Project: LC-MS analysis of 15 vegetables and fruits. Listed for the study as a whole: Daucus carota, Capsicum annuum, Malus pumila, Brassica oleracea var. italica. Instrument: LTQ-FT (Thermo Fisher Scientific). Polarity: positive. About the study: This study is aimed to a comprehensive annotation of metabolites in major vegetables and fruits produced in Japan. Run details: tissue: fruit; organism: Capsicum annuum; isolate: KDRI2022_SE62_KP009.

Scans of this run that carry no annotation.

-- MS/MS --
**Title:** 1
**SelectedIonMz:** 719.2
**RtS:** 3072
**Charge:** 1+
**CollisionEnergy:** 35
m/z;Intensity
700.5;1000
701.4;559
686.2;315
576.2;289
539.3;247
655.4;197
647.1;192
683.1;150
277.0;129
585.2;129
682.3;129
645.1;116
423.1;108
656.4;106

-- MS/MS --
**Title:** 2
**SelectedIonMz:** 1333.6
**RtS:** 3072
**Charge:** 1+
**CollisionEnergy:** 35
m/z;Intensity
1171.8;1000
1186.2;957
1315.6;888
1066.4;842
1095.7;840
879.2;745
1171.1;639
1311.4;395
865.6;312
1301.2;294
1139.6;240
554.6;238

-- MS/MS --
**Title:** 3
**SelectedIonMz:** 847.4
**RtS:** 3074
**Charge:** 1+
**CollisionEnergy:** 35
m/z;Intensity
741.4;1000
734.3;516
413.2;438
619.2;362
637.2;320
829.4;286
291.2;255
519.2;228
602.2;212
300.1;206
474.1;152
501.3;134
628.4;128
558.3;90

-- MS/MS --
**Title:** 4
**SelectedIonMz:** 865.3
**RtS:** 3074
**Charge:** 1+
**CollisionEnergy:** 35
m/z;Intensity
741.2;1000
735.4;803
450.3;759
697.5;684
553.8;646
847.6;625
594.9;604
637.0;510
719.3;476
703.0;461
776.1;385
805.7;363
753.4;307
846.3;288

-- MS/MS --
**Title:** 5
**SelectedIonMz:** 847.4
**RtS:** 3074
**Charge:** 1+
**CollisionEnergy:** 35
m/z;Intensity
741.3;1000
413.2;436
637.2;413
734.3;406
619.3;359
742.4;352
829.3;235
300.1;225
291.2;224
519.2;216
602.1;214
735.4;174
620.3;130
638.3;121

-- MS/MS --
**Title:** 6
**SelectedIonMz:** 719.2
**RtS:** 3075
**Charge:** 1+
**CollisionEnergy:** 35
m/z;Intensity
700.3;1000
686.3;671
701.4;656
390.4;408
653.2;351
400.2;318
666.7;290
683.1;236
669.1;233
687.4;223
647.3;221
363.0;220
682.3;193
468.2;190

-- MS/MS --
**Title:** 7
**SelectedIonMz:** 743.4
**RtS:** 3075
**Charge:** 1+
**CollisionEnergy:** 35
m/z;Intensity
581.0;1000
725.3;708
729.6;404
399.4;372
454.4;359
682.1;328
288.1;272
688.3;240
597.2;235
665.2;207
670.4;191
421.0;179
283.3;152
543.5;149

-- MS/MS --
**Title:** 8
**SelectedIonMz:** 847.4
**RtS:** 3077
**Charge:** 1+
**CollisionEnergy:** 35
m/z;Intensity
741.3;1000
734.4;509
413.3;365
637.2;361
619.2;270
300.2;244
291.2;237
602.1;233
829.4;217
519.2;212
628.3;111
723.3;107
531.1;96
501.3;92

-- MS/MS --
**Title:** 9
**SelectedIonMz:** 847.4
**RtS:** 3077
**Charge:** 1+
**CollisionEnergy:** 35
m/z;Intensity
741.3;1000
413.2;533
637.2;456
742.4;451
619.2;376
734.3;368
519.2;308
829.4;266
291.1;260
300.1;234
735.4;205
474.2;178
602.1;174
638.2;152

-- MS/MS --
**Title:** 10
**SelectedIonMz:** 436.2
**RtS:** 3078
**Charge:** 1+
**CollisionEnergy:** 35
m/z;Intensity
418.3;1000
417.2;763
386.6;265
436.0;182
335.1;176
392.3;165
371.7;139
412.5;137
295.1;129
230.2;120
336.9;101
206.2;95
330.1;93
211.4;92

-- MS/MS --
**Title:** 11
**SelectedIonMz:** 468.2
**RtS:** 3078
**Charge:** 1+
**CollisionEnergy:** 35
m/z;Intensity
450.2;1000
432.2;231
306.2;149
414.3;100
270.1;82
144.0;71
288.2;55
246.1;22
305.6;15
186.1;13
252.0;10

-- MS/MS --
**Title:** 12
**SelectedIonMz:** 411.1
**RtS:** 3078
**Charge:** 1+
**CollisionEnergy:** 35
m/z;Intensity
393.2;1000
323.3;846
392.5;592
370.5;171
384.3;169
157.0;161
187.1;117
227.3;105
379.0;103
350.3;102
175.1;96
211.0;92
347.5;85
159.0;85

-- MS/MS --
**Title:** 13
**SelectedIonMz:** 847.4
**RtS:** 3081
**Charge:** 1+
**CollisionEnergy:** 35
m/z;Intensity
741.3;1000
734.3;459
413.2;395
637.2;344
619.2;330
829.4;291
300.2;231
291.1;222
602.1;217
519.2;209
474.2;120
501.3;100
628.4;91
723.3;87

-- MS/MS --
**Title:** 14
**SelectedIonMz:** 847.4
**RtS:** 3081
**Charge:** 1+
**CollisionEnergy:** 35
m/z;Intensity
741.3;1000
734.3;457
413.2;444
637.2;435
742.4;427
519.2;318
619.2;314
291.1;253
602.2;240
829.3;239
300.1;237
735.3;219
620.2;187
501.2;137

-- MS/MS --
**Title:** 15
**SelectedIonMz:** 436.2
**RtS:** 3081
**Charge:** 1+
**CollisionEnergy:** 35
m/z;Intensity
418.2;1000
407.9;590
413.9;440
386.9;397
274.2;353
322.2;348
290.1;317
271.2;303
187.3;295
231.9;262
396.4;245
350.2;229
417.0;226
188.1;216

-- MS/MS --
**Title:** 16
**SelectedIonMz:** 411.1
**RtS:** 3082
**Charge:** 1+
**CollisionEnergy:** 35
m/z;Intensity
393.4;1000
375.2;255
392.2;195
297.1;149
365.5;134
323.3;108
159.0;101
366.2;91
301.7;90
173.0;86
213.4;76
351.2;64
231.1;62
157.0;61

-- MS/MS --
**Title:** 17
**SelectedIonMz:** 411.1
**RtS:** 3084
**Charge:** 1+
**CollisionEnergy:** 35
m/z;Intensity
393.2;1000
392.5;442
298.2;150
323.5;137
383.2;117
365.2;98
275.2;95
339.2;92
375.1;85
248.9;78
363.1;72
374.1;64
187.3;64
203.1;62

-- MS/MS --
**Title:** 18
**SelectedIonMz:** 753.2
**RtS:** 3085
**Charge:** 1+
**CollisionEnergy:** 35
m/z;Intensity
735.4;1000
734.3;473
410.9;467
287.2;271
554.9;240
709.4;220
648.3;217
573.5;201
393.0;188
717.4;179
721.4;169
443.2;164
590.5;157
588.3;156

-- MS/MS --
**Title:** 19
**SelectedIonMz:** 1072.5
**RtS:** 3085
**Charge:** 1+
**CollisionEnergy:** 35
m/z;Intensity
472.4;1000
907.7;356
920.1;301
1054.2;150

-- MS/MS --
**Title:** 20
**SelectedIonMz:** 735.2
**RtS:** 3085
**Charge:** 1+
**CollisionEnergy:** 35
m/z;Intensity
716.4;1000
717.4;957
654.2;594
573.2;542
603.5;473
628.4;467
664.8;309
433.3;302
572.1;285
629.3;268
552.4;223
719.0;218
665.9;185
265.2;184

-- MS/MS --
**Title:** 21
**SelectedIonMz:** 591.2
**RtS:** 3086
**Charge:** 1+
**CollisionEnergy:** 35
m/z;Intensity
580.6;1000
573.5;768
572.3;562
429.3;515
230.8;394
393.5;389
554.8;385
387.3;381
243.2;368
287.0;306
232.0;237
317.1;232
466.8;195
213.5;194

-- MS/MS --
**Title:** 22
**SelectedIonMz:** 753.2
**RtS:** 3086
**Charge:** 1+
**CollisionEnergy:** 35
m/z;Intensity
709.5;1000
735.3;769
734.3;751
672.3;515
571.7;422
716.8;404
606.9;314
287.0;313
708.3;308
655.0;297
591.5;271
725.5;257
321.0;253
409.2;252

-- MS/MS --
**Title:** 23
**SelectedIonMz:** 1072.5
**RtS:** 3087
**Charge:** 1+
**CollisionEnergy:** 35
m/z;Intensity
470.4;1000
622.1;342
789.6;284
918.3;161

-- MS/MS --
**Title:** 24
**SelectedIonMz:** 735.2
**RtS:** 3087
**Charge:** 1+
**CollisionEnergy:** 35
m/z;Intensity
716.3;1000
694.7;807
628.4;644
391.5;374
499.1;373
573.4;309
719.2;301
393.0;288
643.5;264
554.4;257
475.3;240
629.3;205
358.4;196
552.6;181

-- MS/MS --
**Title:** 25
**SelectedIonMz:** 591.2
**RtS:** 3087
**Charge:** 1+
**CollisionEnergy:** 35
m/z;Intensity
573.4;1000
429.4;797
477.5;775
428.4;636
580.6;422
427.3;414
554.8;383
409.5;380
444.2;374
454.2;336
563.4;325
575.5;304
390.2;298
395.2;291

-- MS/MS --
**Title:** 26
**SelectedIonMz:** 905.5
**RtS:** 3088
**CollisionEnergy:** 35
m/z;Intensity
861.0;1000
743.6;920
905.6;729
595.5;585
862.5;496

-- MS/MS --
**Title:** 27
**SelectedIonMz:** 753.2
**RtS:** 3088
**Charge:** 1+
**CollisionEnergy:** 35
m/z;Intensity
709.4;1000
734.5;854
573.5;548
451.3;432
407.2;395
428.4;346
390.4;231
735.7;213
590.2;207
621.0;205
716.7;186
269.1;180
671.9;175
504.3;158

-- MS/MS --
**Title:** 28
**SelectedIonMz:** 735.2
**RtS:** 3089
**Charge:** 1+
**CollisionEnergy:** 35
m/z;Intensity
716.3;1000
717.1;591
604.3;434
300.0;413
393.0;413
553.4;342
554.7;287
678.4;287
533.1;282
555.3;281
703.2;280
675.5;270
552.2;269
460.7;258

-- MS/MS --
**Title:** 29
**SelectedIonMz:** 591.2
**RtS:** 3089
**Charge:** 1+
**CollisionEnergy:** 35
m/z;Intensity
573.5;1000
365.0;362
411.5;338
517.5;321
267.2;314
247.1;288
505.3;243
572.4;238
232.8;236
470.2;220
391.2;213
554.3;193
268.3;193
299.4;192

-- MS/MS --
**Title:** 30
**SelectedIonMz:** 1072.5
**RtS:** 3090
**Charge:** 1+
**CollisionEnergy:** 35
m/z;Intensity
898.6;1000
981.7;608
667.7;561
916.4;526
968.6;265
1054.3;142

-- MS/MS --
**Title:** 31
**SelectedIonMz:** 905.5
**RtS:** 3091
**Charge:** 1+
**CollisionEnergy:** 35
m/z;Intensity
817.9;1000
473.4;575
783.6;460
743.4;343
782.2;223

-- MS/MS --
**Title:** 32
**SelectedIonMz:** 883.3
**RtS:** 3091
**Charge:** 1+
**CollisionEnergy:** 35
m/z;Intensity
755.6;1000
836.8;844
386.3;520
737.4;498

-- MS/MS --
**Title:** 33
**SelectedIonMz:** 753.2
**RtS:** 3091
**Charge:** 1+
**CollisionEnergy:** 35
m/z;Intensity
573.6;1000
591.5;825
488.3;443
506.1;410
709.4;398
451.3;216
738.1;206
742.1;204
717.6;197
407.4;188
487.6;185
736.3;161
663.5;157
295.3;150

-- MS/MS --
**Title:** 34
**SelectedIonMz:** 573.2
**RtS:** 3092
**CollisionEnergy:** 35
m/z;Intensity
554.3;1000
555.4;536
536.3;445
410.4;340
337.4;303
227.2;243
537.4;239
393.4;204
283.2;182
411.4;181
517.3;172
341.1;164
267.2;159
269.2;150

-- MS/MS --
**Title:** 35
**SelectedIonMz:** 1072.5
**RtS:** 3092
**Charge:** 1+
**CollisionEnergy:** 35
m/z;Intensity
790.6;1000
609.6;895
927.3;388
806.2;354
333.4;235

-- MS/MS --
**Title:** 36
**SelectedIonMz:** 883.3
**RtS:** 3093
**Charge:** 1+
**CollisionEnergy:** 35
m/z;Intensity
883.0;1000
883.6;877
711.4;550
401.3;355
565.5;320
420.3;233

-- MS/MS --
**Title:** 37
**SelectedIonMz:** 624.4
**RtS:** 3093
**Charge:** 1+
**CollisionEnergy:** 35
m/z;Intensity
306.1;1000
304.2;75
606.3;47
288.2;39

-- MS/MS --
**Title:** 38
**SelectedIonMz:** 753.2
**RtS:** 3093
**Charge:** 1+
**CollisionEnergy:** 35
m/z;Intensity
709.5;1000
506.2;942
735.7;854
488.2;816
717.4;666
591.2;659
573.3;641
739.6;551
555.8;441
407.3;430
542.2;353
520.9;226
691.5;220
736.4;220

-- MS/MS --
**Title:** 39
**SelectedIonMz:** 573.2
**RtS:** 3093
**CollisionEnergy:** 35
m/z;Intensity
554.3;1000
555.4;791
410.3;738
537.2;733
536.3;497
512.3;327
411.2;212
503.5;180
518.7;158
473.3;152
449.4;144
351.3;141
213.2;139
281.2;137

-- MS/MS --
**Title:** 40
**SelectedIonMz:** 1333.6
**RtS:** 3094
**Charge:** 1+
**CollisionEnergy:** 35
m/z;Intensity
593.1;1000
991.6;550
1162.1;378
990.7;358
990.1;308
1171.1;281
1288.7;240

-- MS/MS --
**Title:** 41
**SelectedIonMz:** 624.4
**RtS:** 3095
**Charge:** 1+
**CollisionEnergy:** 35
m/z;Intensity
306.1;1000
304.2;67
606.3;63
288.2;34
246.2;14

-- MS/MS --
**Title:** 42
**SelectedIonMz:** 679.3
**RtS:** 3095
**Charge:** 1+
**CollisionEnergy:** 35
m/z;Intensity
661.2;1000
629.3;290
647.2;209
611.2;39
504.2;35
643.2;31
490.1;30
522.3;29
508.0;26
625.2;18
585.3;18
601.3;17
464.2;17

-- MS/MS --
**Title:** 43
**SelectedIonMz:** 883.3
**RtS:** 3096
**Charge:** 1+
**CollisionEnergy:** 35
m/z;Intensity
851.3;1000
448.3;730
855.5;502
839.5;502
814.5;444
802.7;372
337.3;243

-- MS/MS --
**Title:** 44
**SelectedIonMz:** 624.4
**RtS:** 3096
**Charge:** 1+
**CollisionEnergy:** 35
m/z;Intensity
306.1;1000
307.1;362
304.2;85
607.4;51
288.1;40
606.4;38
246.2;15
289.1;13

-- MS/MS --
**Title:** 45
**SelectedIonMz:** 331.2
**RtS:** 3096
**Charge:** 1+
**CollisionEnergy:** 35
m/z;Intensity
210.1;1000
314.2;151
285.1;26
178.0;25
177.0;17
286.3;15

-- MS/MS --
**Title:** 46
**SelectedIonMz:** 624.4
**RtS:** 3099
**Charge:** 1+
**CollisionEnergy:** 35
m/z;Intensity
306.1;1000
304.2;94
606.3;55
288.2;33
246.0;11

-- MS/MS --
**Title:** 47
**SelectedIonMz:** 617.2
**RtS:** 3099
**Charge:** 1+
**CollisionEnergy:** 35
m/z;Intensity
470.5;1000
598.3;986
308.6;448
293.3;425
492.4;353
409.6;337
569.1;307
509.4;275
557.3;268
309.6;267
272.4;225
477.6;207
468.4;191
486.4;170

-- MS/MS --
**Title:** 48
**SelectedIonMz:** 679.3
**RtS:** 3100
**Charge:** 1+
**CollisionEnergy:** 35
m/z;Intensity
661.2;1000
629.2;257
647.2;175
643.2;31
522.2;30
611.2;29
504.3;28
508.0;26
490.0;21
585.3;19
625.3;18
464.3;14
472.2;11

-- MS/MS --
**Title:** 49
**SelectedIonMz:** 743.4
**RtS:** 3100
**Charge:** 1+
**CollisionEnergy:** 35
m/z;Intensity
581.2;1000
302.2;553
725.8;338
595.1;325
724.4;257
434.1;253
630.4;208
517.6;207
313.3;185
289.1;172
240.0;163
299.4;160
494.7;159
611.7;148

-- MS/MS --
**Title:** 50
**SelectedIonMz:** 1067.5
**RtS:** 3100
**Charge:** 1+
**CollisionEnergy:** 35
m/z;Intensity
1067.9;1000
615.4;354
309.2;180

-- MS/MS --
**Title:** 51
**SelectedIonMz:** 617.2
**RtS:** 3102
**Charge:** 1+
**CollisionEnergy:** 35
m/z;Intensity
273.0;1000
589.3;992
309.1;812
292.9;802
598.4;772
455.0;726
240.2;626
482.2;565
306.2;563
590.6;555
508.2;503
309.8;490
335.4;417
469.5;379

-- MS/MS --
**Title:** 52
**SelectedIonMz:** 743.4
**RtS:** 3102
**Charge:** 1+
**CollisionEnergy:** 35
m/z;Intensity
300.9;1000
695.5;959
308.3;852
620.4;750
454.3;489
699.1;434
330.3;396
389.2;363
640.4;361
399.1;346
726.1;307

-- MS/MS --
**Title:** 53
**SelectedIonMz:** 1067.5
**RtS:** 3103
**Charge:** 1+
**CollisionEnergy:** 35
m/z;Intensity
970.7;1000
912.6;583
1035.5;559

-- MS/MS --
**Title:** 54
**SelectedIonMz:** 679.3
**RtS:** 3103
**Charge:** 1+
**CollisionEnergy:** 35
m/z;Intensity
661.2;1000
629.2;275
647.2;195
643.2;40
522.2;39
504.2;36
611.3;35
508.1;25
490.1;21
585.4;21
625.3;19
601.2;17
464.3;14

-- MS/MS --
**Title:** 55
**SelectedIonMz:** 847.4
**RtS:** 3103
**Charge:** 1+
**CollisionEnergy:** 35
m/z;Intensity
741.3;1000
413.2;333
619.2;246
734.4;235
829.3;232
291.2;231
300.2;158
628.4;157
474.2;116
602.3;99
500.2;92
811.4;77
501.3;69
637.0;56

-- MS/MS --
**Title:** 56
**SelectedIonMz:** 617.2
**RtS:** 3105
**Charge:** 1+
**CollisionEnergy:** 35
m/z;Intensity
585.3;1000
293.0;705
308.8;625
557.0;575
470.8;387
563.3;194
435.2;160
272.9;152
309.5;135
310.5;109
454.9;91
239.3;50

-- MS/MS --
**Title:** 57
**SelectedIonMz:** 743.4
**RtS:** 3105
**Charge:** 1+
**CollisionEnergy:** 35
m/z;Intensity
579.7;1000
697.3;829
259.1;591
561.2;564
247.2;490
566.7;448
235.0;447
420.2;430
447.3;335
317.0;296
725.3;220

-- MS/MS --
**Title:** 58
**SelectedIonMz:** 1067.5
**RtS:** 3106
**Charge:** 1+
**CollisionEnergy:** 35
m/z;Intensity
1035.4;1000
991.2;573
1013.5;546
708.9;524
857.9;524
680.4;438
391.2;203
505.7;175

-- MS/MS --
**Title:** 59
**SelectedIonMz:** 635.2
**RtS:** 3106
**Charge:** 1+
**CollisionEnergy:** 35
m/z;Intensity
454.3;1000
474.1;590
618.3;543
281.0;472
600.4;321
617.2;276
417.2;211
589.4;189
489.4;185
329.3;178
266.3;166
307.2;157
238.0;156
265.5;139

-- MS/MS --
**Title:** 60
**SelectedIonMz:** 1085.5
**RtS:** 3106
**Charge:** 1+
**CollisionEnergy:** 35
m/z;Intensity
1053.1;1000
1067.7;237
803.9;230
450.1;117
853.0;110
810.2;95
1017.0;75

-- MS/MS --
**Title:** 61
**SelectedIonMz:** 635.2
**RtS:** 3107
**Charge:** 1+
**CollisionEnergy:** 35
m/z;Intensity
454.1;1000
617.2;625
307.0;622
618.3;396
281.0;296
600.6;193
309.1;176
607.4;164
574.5;147
472.5;144
614.0;137
266.0;135
481.1;131
211.9;117

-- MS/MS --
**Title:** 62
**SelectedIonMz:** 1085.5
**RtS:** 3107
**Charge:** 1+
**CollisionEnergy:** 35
m/z;Intensity
930.2;1000
1053.3;945
1057.2;704
1049.5;660
1035.5;576
590.3;445
962.3;437
574.5;318
898.4;316
939.4;260
997.8;156
451.3;133

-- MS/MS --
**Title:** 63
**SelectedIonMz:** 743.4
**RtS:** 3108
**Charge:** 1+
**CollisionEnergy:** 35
m/z;Intensity
384.3;1000
726.2;603
357.3;559
301.9;533
684.6;438
698.2;413
598.3;345
409.3;335
452.2;292
708.1;290
564.4;268
433.3;240
423.5;212
370.5;197

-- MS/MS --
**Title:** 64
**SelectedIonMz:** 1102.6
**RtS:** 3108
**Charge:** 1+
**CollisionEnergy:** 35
m/z;Intensity
1046.0;1000
1070.6;840
635.2;563
468.4;445
913.0;325
1055.8;306
1084.4;263
1083.7;250
836.6;233
758.1;196

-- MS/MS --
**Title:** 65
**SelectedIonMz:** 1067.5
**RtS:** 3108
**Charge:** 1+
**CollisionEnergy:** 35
m/z;Intensity
1043.3;1000
785.9;988
468.1;734
494.9;729
861.1;502
815.8;498
764.9;468
922.5;397
1050.3;255
377.3;168

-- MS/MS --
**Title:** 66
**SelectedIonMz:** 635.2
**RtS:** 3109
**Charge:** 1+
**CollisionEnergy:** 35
m/z;Intensity
454.4;1000
504.1;824
308.1;765
617.5;698
635.3;677
616.8;664
225.2;587
335.0;584
211.2;566
265.6;531
490.3;517
499.2;508
317.1;452
343.4;418

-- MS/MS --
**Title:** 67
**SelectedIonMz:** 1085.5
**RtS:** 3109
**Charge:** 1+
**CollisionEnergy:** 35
m/z;Intensity
929.1;1000
1053.5;810
469.2;573
1035.4;547
923.9;369
999.2;240
1067.1;175
776.5;162

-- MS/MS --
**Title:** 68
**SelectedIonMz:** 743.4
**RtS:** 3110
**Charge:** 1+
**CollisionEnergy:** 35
m/z;Intensity
726.5;1000
599.5;804
613.3;681
700.6;672
583.7;543
563.5;520
592.3;405
698.2;405
582.4;286
303.3;267
576.5;242
403.5;220
682.2;157

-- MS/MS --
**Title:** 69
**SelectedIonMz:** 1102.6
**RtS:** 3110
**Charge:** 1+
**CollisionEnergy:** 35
m/z;Intensity
1070.3;1000
763.5;533
967.6;263
880.6;216
1102.8;179
821.4;167
452.4;139
849.6;123
836.6;101

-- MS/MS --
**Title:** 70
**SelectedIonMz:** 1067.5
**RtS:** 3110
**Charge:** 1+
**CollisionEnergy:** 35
m/z;Intensity
1033.3;1000
468.3;422
314.3;184
922.4;144
430.3;138
1041.6;128
1018.2;74
1050.4;55

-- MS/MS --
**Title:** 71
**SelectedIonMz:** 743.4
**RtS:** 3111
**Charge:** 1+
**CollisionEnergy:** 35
m/z;Intensity
700.4;1000
582.4;994
726.4;859
611.7;420
579.2;329
622.3;303
391.3;177
598.2;134
683.7;112
331.3;102
436.3;102
672.6;91

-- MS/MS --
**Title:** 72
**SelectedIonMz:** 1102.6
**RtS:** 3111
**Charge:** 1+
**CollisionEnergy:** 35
m/z;Intensity
1036.2;1000
756.9;620
778.6;411
802.2;408
933.1;262
956.6;254
722.7;201
819.8;194
981.3;190
944.3;159
470.2;108

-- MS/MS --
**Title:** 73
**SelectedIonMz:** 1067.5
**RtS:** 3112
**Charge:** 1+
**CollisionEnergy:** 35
m/z;Intensity
1050.4;1000
380.6;972
698.2;572
738.3;432
468.3;226
815.0;185
787.8;175

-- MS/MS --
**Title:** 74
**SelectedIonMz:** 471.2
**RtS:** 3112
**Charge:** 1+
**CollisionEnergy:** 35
m/z;Intensity
308.9;1000
452.2;437
453.3;231
434.3;188
272.8;163
325.0;153
417.2;124
254.9;95
146.8;77
435.2;70
416.5;60
307.1;57
290.2;55
164.8;53

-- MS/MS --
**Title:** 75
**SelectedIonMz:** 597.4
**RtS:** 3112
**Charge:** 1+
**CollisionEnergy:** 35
m/z;Intensity
553.3;1000
443.0;221
202.7;208
569.4;169
434.1;141
468.3;132
535.5;132
579.3;127
339.4;125
451.3;98
389.3;95
315.2;88
435.2;65
396.9;64

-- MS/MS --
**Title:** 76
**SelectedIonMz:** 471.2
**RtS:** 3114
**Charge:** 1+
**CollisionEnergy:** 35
m/z;Intensity
308.9;1000
452.2;931
434.2;309
453.2;298
325.0;194
435.2;187
164.9;131
416.4;129
273.0;124
254.7;108
290.5;96
417.1;95
144.9;84
147.0;84

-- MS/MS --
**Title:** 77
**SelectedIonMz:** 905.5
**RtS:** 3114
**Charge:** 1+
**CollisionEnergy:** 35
m/z;Intensity
750.7;1000
861.7;839
905.8;542

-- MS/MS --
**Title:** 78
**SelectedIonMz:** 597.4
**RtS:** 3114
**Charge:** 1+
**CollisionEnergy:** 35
m/z;Intensity
553.4;1000
435.1;402
535.5;389
560.6;321
416.6;265
579.5;161
494.4;156
482.1;141
387.0;123
471.4;116
537.1;114
417.4;95
405.3;94
433.9;84

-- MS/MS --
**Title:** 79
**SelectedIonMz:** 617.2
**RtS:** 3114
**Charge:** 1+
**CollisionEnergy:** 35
m/z;Intensity
600.5;1000
435.4;932
591.4;663
379.3;566
305.5;564
336.2;539
470.7;474
415.1;370
310.2;357
599.6;355
425.7;344
281.8;274
283.7;217
562.4;204

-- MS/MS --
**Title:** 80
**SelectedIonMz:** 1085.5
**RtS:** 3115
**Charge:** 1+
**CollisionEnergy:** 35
m/z;Intensity
735.5;1000
921.5;726
1026.3;605
1054.3;528

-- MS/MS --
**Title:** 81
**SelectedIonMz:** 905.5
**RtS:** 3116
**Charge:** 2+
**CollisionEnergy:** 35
m/z;Intensity
843.4;1000
863.3;773
757.3;734
869.6;599
905.7;590
548.5;447
861.4;233

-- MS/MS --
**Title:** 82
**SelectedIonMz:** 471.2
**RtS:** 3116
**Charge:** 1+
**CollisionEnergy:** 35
m/z;Intensity
309.1;1000
452.2;656
272.6;428
417.1;392
308.5;387
453.3;307
435.1;269
325.1;227
434.3;193
255.0;165
324.5;147
164.8;146
270.9;88
162.9;83

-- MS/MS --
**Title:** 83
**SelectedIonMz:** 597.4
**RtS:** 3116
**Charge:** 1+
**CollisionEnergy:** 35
m/z;Intensity
553.2;1000
579.2;695
435.3;646
588.0;262
450.6;253
451.2;216
561.1;152
569.4;145
237.0;122
535.5;122
433.1;106
331.0;100
565.3;97
495.3;74

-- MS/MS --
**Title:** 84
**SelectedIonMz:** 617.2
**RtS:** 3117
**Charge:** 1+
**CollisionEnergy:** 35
m/z;Intensity
600.3;1000
489.3;536
258.8;363
454.5;268
385.2;226
445.2;192
374.5;165
255.3;165
268.2;151
468.3;141
535.3;125
271.9;117
285.6;85
200.2;77

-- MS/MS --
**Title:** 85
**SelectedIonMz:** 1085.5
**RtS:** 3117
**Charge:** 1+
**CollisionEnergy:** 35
m/z;Intensity
1077.6;1000
1085.8;804
1042.4;668
783.4;411

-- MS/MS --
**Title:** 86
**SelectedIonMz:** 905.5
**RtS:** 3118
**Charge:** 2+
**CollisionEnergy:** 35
m/z;Intensity
1413.4;1000

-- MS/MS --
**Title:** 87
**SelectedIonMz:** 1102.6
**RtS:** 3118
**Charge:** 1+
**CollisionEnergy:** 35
m/z;Intensity
941.8;1000
619.4;441
747.3;400
636.6;271
831.5;230
829.5;208
848.4;208
498.5;192
675.5;102

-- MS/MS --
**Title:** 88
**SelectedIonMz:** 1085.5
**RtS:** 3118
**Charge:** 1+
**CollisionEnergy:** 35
m/z;Intensity
1054.2;1000
1085.9;959
1014.5;296
680.8;241
604.0;166
1068.1;150
910.1;124

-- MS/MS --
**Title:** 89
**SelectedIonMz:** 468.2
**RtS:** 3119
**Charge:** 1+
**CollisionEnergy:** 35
m/z;Intensity
450.2;1000
432.3;226
306.2;142
414.2;101
270.1;76
144.0;70
288.1;54
246.2;27
186.0;21

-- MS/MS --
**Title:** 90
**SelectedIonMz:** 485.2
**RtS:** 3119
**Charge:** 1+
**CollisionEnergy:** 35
m/z;Intensity
176.9;1000
287.0;615
305.1;580
243.1;229
449.1;184
145.0;104
431.2;88
261.1;74
205.0;68
269.1;62
231.0;61
467.2;56
255.1;52
317.1;52

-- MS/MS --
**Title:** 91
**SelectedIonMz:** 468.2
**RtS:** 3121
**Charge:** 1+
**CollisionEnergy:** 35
m/z;Intensity
450.2;1000
432.2;221
306.1;143
414.3;95
270.2;81
288.2;62
144.1;62
246.1;17
